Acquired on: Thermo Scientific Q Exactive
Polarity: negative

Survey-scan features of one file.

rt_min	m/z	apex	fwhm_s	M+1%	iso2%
2.39	427.307	1.1e6	16	-	-
2.39	313.275	1.0e6	6	-	-
2.39	242.122	7.7e5	5	-	-
2.39	265.108	3.5e5	4	-	-
2.39	309.135	3.2e5	2	-	-
2.39	244.138	1.6e6	5	-	-
2.39	211.098	4.0e5	8	-	-
2.40	359.223	3.8e5	4	-	-
2.40	240.064	3.0e5	6	-	-
2.40	319.228	1.4e6	9	23	-
2.40	327.155	4.2e5	4	-	-
2.40	521.385	3.9e5	7	-	-
2.40	397.151	3.0e5	3	-	-
2.40	127.077	2.8e5	3	-	-
2.41	411.348	1.3e6	6	25	-
2.41	425.364	4.7e5	6	-	-
2.41	293.213	4.8e5	5	-	-
2.41	188.952	2.8e5	2	-	-
2.42	244.101	6.7e5	5	-	-
2.42	352.125	5.2e5	4	-	-
2.42	197.155	4.5e5	4	-	-
2.43	923.505	9.7e5	5	46	-
2.43	151.076	3.5e5	4	-	-
2.43	115.921	2.9e5	6	-	-
2.44	259.082	1.6e6	6	-	-
2.44	257.176	1.4e6	6	-	-
2.44	295.228	1.4e6	10	-	-
2.44	225.062	1.1e6	8	-	-
2.44	267.197	5.5e5	7	-	-
2.44	153.092	5.1e5	8	-	-
2.44	356.253	4.8e5	6	-	-
2.44	233.155	1.3e6	7	-	-
2.44	295.192	1.0e6	11	-	-
2.44	312.227	9.2e5	7	-	-
2.44	497.385	6.7e5	8	-	-
2.45	121.031	3.4e5	5	-	-
2.45	253.181	1.2e6	6	-	-
2.45	343.170	5.9e5	4	-	-
2.45	155.108	3.7e5	3	-	-
2.46	399.312	1.3e6	6	-	-
2.46	290.133	1.1e6	6	-	-
2.46	353.234	8.9e5	10	-	-
2.46	213.041	4.4e5	6	-	-
2.46	317.197	3.8e5	3	-	-
2.46	371.317	3.1e5	2	-	-
2.46	231.124	1.1e6	5	-	-
2.46	285.244	8.5e5	4	-	-
2.46	387.098	6.5e5	10	-	-
2.46	208.062	6.0e5	4	-	-
2.46	265.181	5.3e5	6	-	-
2.46	361.239	4.0e5	2	-	-
2.46	499.365	3.9e5	6	-	-
2.46	404.229	3.7e5	2	-	-
2.46	309.135	3.1e5	2	-	-
2.47	411.204	4.7e5	3	-	-
2.47	93.001	4.3e5	4	-	-
2.47	443.339	3.8e5	2	-	-
2.47	135.045	3.2e5	4	-	-
2.47	455.338	1.6e6	7	31	-
2.47	339.218	1.4e6	11	-	-
2.47	297.048	1.2e6	6	-	-
2.47	245.067	9.6e5	17	-	-
2.47	328.222	4.0e5	7	-	-
2.48	641.573	1.3e6	5	-	-
2.48	613.506	9.5e5	4	-	-
2.48	299.027	5.6e5	6	-	-
2.48	270.618	4.8e5	3	-	-
2.48	442.290	3.5e5	2	-	-
2.48	159.066	3.3e5	2	-	-
2.48	385.260	1.5e6	12	28	-
2.48	399.275	1.4e6	17	-	-
2.48	447.064	6.9e5	13	-	-
2.48	527.359	4.8e5	5	-	-
2.48	215.129	3.8e5	5	-	-
2.48	423.239	3.7e5	4	-	-
2.49	417.060	1.0e6	3	-	-
2.49	371.066	7.1e5	5	-	-
2.49	194.906	5.7e5	3	-	-
2.49	343.150	5.5e5	6	-	-
2.49	441.287	1.5e6	8	-	-
2.49	383.317	1.4e6	5	-	-
2.49	274.138	1.3e6	5	-	-
2.49	209.155	1.2e6	5	-	-
2.49	441.323	9.8e5	15	-	-
2.49	585.474	8.5e5	6	-	-
2.49	381.229	7.3e5	16	-	-
2.49	389.056	7.0e5	2	-	-
2.49	221.155	6.8e5	5	-	-
2.49	642.577	6.4e5	5	-	-
2.49	217.072	5.9e5	7	-	-
2.49	483.260	5.6e5	2	-	-
2.49	525.343	5.2e5	5	-	-
2.49	511.364	5.0e5	8	-	-
2.49	467.243	4.8e5	2	-	-
2.49	529.447	4.7e5	2	-	-
2.49	395.208	4.5e5	5	-	-
2.49	185.118	4.3e5	8	-	-
2.50	427.271	1.6e6	9	31	-
2.50	479.374	1.4e6	6	38	-
2.50	397.260	1.2e6	15	-	-
2.50	455.302	8.9e5	12	-	-
2.50	416.990	8.8e5	5	-	-
2.50	457.317	8.5e5	7	-	-
2.50	323.187	6.6e5	6	-	-
2.50	327.254	6.6e5	4	-	-
2.50	411.275	6.5e5	16	-	-
2.50	539.395	6.4e5	6	-	-
2.50	513.379	5.3e5	4	-	-
2.50	336.131	5.2e5	4	-	-
2.50	513.344	5.1e5	5	-	-
2.50	224.919	5.1e5	3	-	-
2.50	112.986	4.5e5	8	-	-
2.50	142.917	3.8e5	2	-	-
2.50	469.317	1.0e6	8	-	-
2.50	367.212	8.7e5	15	-	-
2.50	453.286	6.1e5	12	-	-
2.50	541.338	5.9e5	4	-	-
2.50	359.048	4.7e5	2	-	-
2.51	499.327	1.0e6	9	-	-
2.51	249.027	9.5e5	9	-	-
2.51	335.223	8.6e5	6	-	-
2.51	483.296	8.1e5	8	-	-
2.51	483.333	7.6e5	15	-	-
2.51	358.305	5.9e5	5	-	-
2.51	418.652	4.0e5	2	-	-
2.51	257.212	1.5e6	6	-	-
2.51	246.992	1.2e6	6	-	-
2.51	411.240	9.7e5	17	-	-
2.51	469.280	8.2e5	8	-	-
2.51	471.333	8.1e5	9	-	-
2.51	353.197	8.0e5	15	-	-
2.51	136.991	7.4e5	8	-	-
2.51	439.271	6.9e5	9	-	-
2.51	515.432	6.5e5	2	-	-
2.51	497.312	6.2e5	10	-	-
2.52	404.311	1.4e6	8	-	-
2.52	585.510	1.1e6	11	-	-
2.52	531.280	1.0e6	12	-	-
2.52	158.127	7.1e5	2	-	-
2.52	483.224	7.0e5	10	-	-
2.52	265.148	6.5e5	5	-	-
2.52	228.169	1.6e6	5	-	-
2.52	333.091	1.4e6	5	-	-
2.52	215.056	1.3e6	17	-	-
2.52	415.270	1.1e6	9	-	-
2.52	133.992	8.8e5	10	-	-
2.52	227.056	5.7e5	5	-	-
2.52	115.921	5.4e5	4	-	-
2.52	513.233	5.2e5	3	-	-
2.52	335.152	5.2e5	3	-	-
2.53	388.989	1.6e6	3	-	-
2.53	421.300	1.5e6	5	-	-
2.53	405.178	1.4e6	9	-	-
2.53	369.228	1.0e6	13	-	-
2.53	301.093	9.0e5	24	-	-
2.53	225.150	6.5e5	9	-	-
2.53	511.328	6.2e5	7	-	-
2.53	287.078	5.9e5	2	-	-
2.53	529.338	5.6e5	3	-	-
2.53	260.122	5.6e5	5	-	-
2.53	417.651	1.6e6	5	-	-
2.53	401.292	1.3e6	8	-	-
2.53	299.078	1.2e6	6	-	-
2.53	669.164	1.0e6	5	-	-
2.53	471.297	9.4e5	12	-	-
2.53	159.103	7.7e5	7	-	-
2.53	457.227	7.7e5	5	-	-
2.53	315.218	7.3e5	8	-	-
2.53	557.443	7.2e5	4	-	-
2.53	510.253	6.8e5	4	-	-
2.53	372.175	5.7e5	2	-	-
2.53	527.323	5.7e5	8	-	-
2.53	167.071	5.2e5	3	-	-
2.53	586.513	5.1e5	2	-	-
2.54	519.282	1.4e6	7	-	-
2.54	455.230	1.3e6	12	-	-
2.54	469.245	1.0e6	13	-	-
2.54	501.308	1.0e6	8	-	-
2.54	695.565	9.6e5	5	-	-
2.54	224.028	9.1e5	6	-	-
2.54	485.312	8.3e5	8	-	-
2.54	297.153	7.9e5	5	-	-
2.54	267.160	6.7e5	7	-	-
2.54	375.218	6.3e5	5	-	-
2.54	497.349	6.0e5	7	-	-
2.54	535.277	6.0e5	6	-	-
2.54	100.737	5.4e5	3	-	-
2.54	467.229	5.3e5	4	-	-
2.54	373.260	1.6e6	8	-	-
2.54	445.245	1.5e6	15	-	-
2.54	397.223	1.3e6	14	-	-
2.54	415.307	1.3e6	7	-	-
2.54	509.289	1.2e6	4	-	-
2.54	455.266	1.1e6	9	-	-
2.54	667.534	1.1e6	5	-	-
2.54	487.401	8.8e5	5	-	-
2.54	389.882	6.4e5	2	-	-
2.54	339.200	5.9e5	6	-	-
2.55	297.171	1.6e6	16	-	-
2.55	499.293	1.6e6	6	-	-
2.55	311.169	1.5e6	6	-	-
2.55	441.213	1.3e6	11	-	-
2.55	189.004	1.1e6	6	-	-
2.55	117.019	1.1e6	5	-	-
2.55	497.277	1.1e6	8	-	-
2.55	344.180	9.6e5	10	-	-
2.55	387.275	8.4e5	8	-	-
2.55	443.302	7.1e5	7	-	-
2.55	439.197	6.3e5	9	-	-
2.55	372.276	6.2e5	5	-	-
2.55	225.025	6.2e5	5	-	-
2.55	573.328	6.1e5	3	-	-
2.55	511.305	5.9e5	2	-	-
2.55	263.122	5.3e5	2	-	-
2.55	179.035	4.8e5	2	-	-
2.55	386.228	4.7e5	3	-	-
2.55	429.249	1.6e6	13	-	-
2.55	351.145	6.3e5	3	-	-
2.55	421.226	6.0e5	3	-	-
2.55	413.146	5.8e5	3	-	-
2.55	527.250	5.0e5	4	-	-
2.56	167.035	1.6e6	7	-	-
2.56	496.274	1.5e6	5	-	-
2.56	441.249	1.4e6	11	-	-
2.56	383.208	1.4e6	12	-	-
2.56	416.996	1.3e6	3	-	-
2.56	425.219	9.7e5	10	-	-
2.56	277.109	6.8e5	3	-	-
2.56	395.172	6.8e5	11	-	-
2.56	457.282	1.6e6	9	-	-
2.56	325.166	1.6e6	16	-	-
2.56	429.195	1.5e6	7	-	-
2.56	229.072	1.3e6	26	-	-
2.56	311.187	1.1e6	13	-	-
2.56	445.281	1.1e6	8	-	-
2.56	425.254	9.3e5	10	-	-
2.56	313.094	8.5e5	12	-	-
2.56	300.117	7.5e5	9	-	-
2.56	215.129	7.0e5	2	-	-
2.56	511.255	7.0e5	7	-	-
2.56	499.219	6.1e5	6	-	-
2.56	265.108	5.9e5	9	-	-
2.57	429.286	1.6e6	8	-	-
2.57	457.209	1.3e6	13	-	-
2.57	123.045	1.0e6	12	-	-
2.57	126.905	8.7e5	14	-	-
2.57	453.249	5.6e5	9	-	-
2.57	381.157	5.2e5	8	-	-
2.57	349.203	4.9e5	2	-	-
2.58	443.265	1.6e6	11	-	-
2.58	471.223	1.3e6	13	-	-
2.58	427.233	1.2e6	14	-	-
2.58	477.235	1.2e6	12	-	-
2.58	429.177	1.1e6	12	-	-
2.58	571.458	9.5e5	4	-	-
2.58	455.193	8.6e5	12	-	-
2.58	353.125	7.2e5	9	-	-
2.58	223.134	6.2e5	8	-	-
2.58	430.217	6.2e5	9	-	-
2.58	279.124	1.6e6	7	-	-
2.58	311.150	1.5e6	13	-	-
2.58	281.140	1.4e6	12	-	-
2.58	485.239	1.1e6	13	-	-
2.58	323.151	1.0e6	12	-	-
2.58	367.177	9.9e5	12	-	-
2.58	413.197	9.5e5	5	-	-
2.58	179.038	9.4e5	21	-	-
2.58	501.235	9.2e5	12	-	-
2.58	367.140	9.2e5	13	-	-
2.58	529.302	8.7e5	10	-	-
2.58	243.197	8.7e5	4	-	-
2.58	529.266	8.7e5	12	-	-
2.58	503.287	8.0e5	14	-	-
2.58	351.145	7.8e5	6	-	-
2.58	515.250	7.4e5	14	-	-
2.58	425.182	7.2e5	8	-	-
2.58	427.162	6.9e5	6	-	-
2.58	418.052	6.4e5	3	-	-
2.58	230.112	4.8e5	2	-	-
2.58	485.203	4.7e5	1	-	-
2.59	443.229	1.6e6	14	-	-
2.59	427.197	1.5e6	12	-	-
2.59	191.108	1.4e6	8	-	-
2.59	339.182	1.3e6	12	-	-
2.59	413.255	1.2e6	14	-	-
2.59	501.270	1.2e6	10	-	-
2.59	357.207	1.0e6	5	-	-
2.59	547.276	8.4e5	12	-	-
2.59	513.307	7.0e5	8	-	-
2.59	231.051	6.7e5	5	-	-
2.59	517.302	6.4e5	12	-	-
2.59	385.151	1.6e6	10	-	-
2.59	475.255	1.6e6	12	-	-
2.59	471.260	1.3e6	13	-	-
2.59	517.266	1.2e6	10	-	-
2.59	401.255	9.8e5	12	-	-
2.59	415.162	8.7e5	11	-	-
2.59	469.209	8.3e5	12	-	-
2.59	337.166	7.9e5	13	-	-
2.59	487.291	7.3e5	14	-	-
2.59	393.301	6.1e5	5	-	-
2.59	545.261	6.0e5	5	-	-
2.59	323.187	5.4e5	4	-	-
2.59	257.067	5.2e5	4	-	-
2.60	355.213	1.5e6	20	-	-
2.60	417.601	1.4e6	4	-	-
2.60	231.992	8.6e5	7	-	-
2.60	461.204	7.4e5	15	-	-
2.60	137.097	7.0e5	8	-	-
2.60	342.200	6.0e5	2	-	-
2.60	323.114	5.6e5	4	-	-
2.60	325.129	1.2e6	14	-	-
2.60	499.255	1.0e6	13	-	-
2.60	397.151	5.9e5	5	-	-
2.60	414.185	5.3e5	2	-	-
2.61	417.177	1.6e6	12	-	-
2.61	383.172	1.5e6	14	-	-
2.61	311.114	1.2e6	14	-	-
2.61	363.203	9.4e5	10	-	-
2.61	527.286	6.7e5	2	-	-
2.61	441.177	6.7e5	12	-	-
2.61	284.159	5.6e5	1	-	-
2.61	404.237	4.8e5	2	-	-
2.61	359.136	1.5e6	7	-	-
2.61	399.166	1.5e6	13	-	-
2.61	333.229	1.4e6	6	-	-
2.61	371.135	1.2e6	10	-	-
2.62	229.181	1.5e6	5	-	-
2.62	489.235	1.3e6	13	-	-
2.62	163.077	1.2e6	10	-	-
2.62	295.155	8.5e5	14	-	-
2.62	347.135	8.0e5	9	-	-
2.62	260.122	7.2e5	9	-	-
2.62	85.029	7.0e5	9	-	-
2.62	372.212	4.4e5	2	-	-
2.63	445.199	1.6e6	4	43	-
2.63	341.125	1.2e6	14	-	-
2.63	443.193	1.2e6	13	-	-
2.63	435.224	1.1e6	7	-	-
2.63	358.196	1.1e6	10	-	-
2.63	353.162	1.0e6	16	-	-
2.63	411.166	7.6e5	13	-	-
2.63	300.154	7.0e5	8	-	-
2.63	402.222	6.5e5	9	-	-
2.63	321.135	4.6e5	3	-	-
2.63	488.247	1.6e6	5	-	-
2.63	434.321	9.0e5	5	-	-
2.63	461.276	9.0e5	8	-	-
2.63	289.093	7.0e5	13	-	-
2.63	269.213	5.8e5	3	-	-
2.63	383.136	5.7e5	11	-	-
2.64	473.275	1.3e6	9	-	-
2.64	373.224	1.1e6	13	-	-
2.64	237.077	7.3e5	9	-	-
2.64	244.127	6.8e5	9	-	-
2.64	211.061	5.9e5	6	-	-
2.64	373.046	1.6e6	7	-	-
2.64	447.224	1.6e6	8	-	-
2.64	303.109	1.5e6	10	-	-
2.64	487.255	1.5e6	11	-	-
2.64	327.182	1.5e6	15	-	-
2.64	491.251	1.5e6	6	-	-
2.64	145.087	1.4e6	8	-	-
2.64	125.061	1.4e6	9	-	-
2.64	403.270	1.2e6	8	-	-
2.64	331.213	1.1e6	10	-	-
2.64	489.270	1.1e6	9	-	-
2.64	209.082	8.7e5	7	-	-
2.64	487.219	8.4e5	13	-	-
2.64	125.097	7.3e5	9	-	-
2.64	357.119	6.9e5	13	-	-
2.64	109.066	6.6e5	9	-	-
2.64	223.098	6.1e5	9	-	-
2.64	274.102	4.1e5	2	-	-
2.64	485.204	4.0e5	3	-	-
2.65	281.103	1.6e6	7	-	-
2.65	201.113	1.5e6	9	-	-
2.65	419.194	1.1e6	11	-	-
2.65	149.061	1.1e6	7	-	-
2.65	153.056	9.7e5	12	-	-
2.65	309.135	9.1e5	10	-	-
2.65	235.098	8.0e5	5	-	-
2.65	209.118	7.7e5	6	-	-
2.65	478.226	7.0e5	5	-	-
2.65	405.287	6.1e5	4	-	-
2.65	87.045	5.5e5	7	-	-
2.65	447.188	5.3e5	7	-	-
2.65	153.092	1.5e6	9	-	-
2.65	135.045	9.2e5	8	-	-
2.65	388.207	6.2e5	9	-	-
2.65	111.082	5.2e5	6	-	-
2.65	237.114	4.8e5	5	-	-
2.66	233.103	1.5e6	9	-	-
2.66	129.092	1.2e6	7	-	-
2.66	151.076	1.2e6	6	-	-
2.66	185.046	1.0e6	11	-	-
2.66	183.103	8.9e5	7	-	-
2.66	131.071	8.1e5	6	-	-
2.66	432.233	6.8e5	7	-	-
2.66	181.087	6.5e5	6	-	-
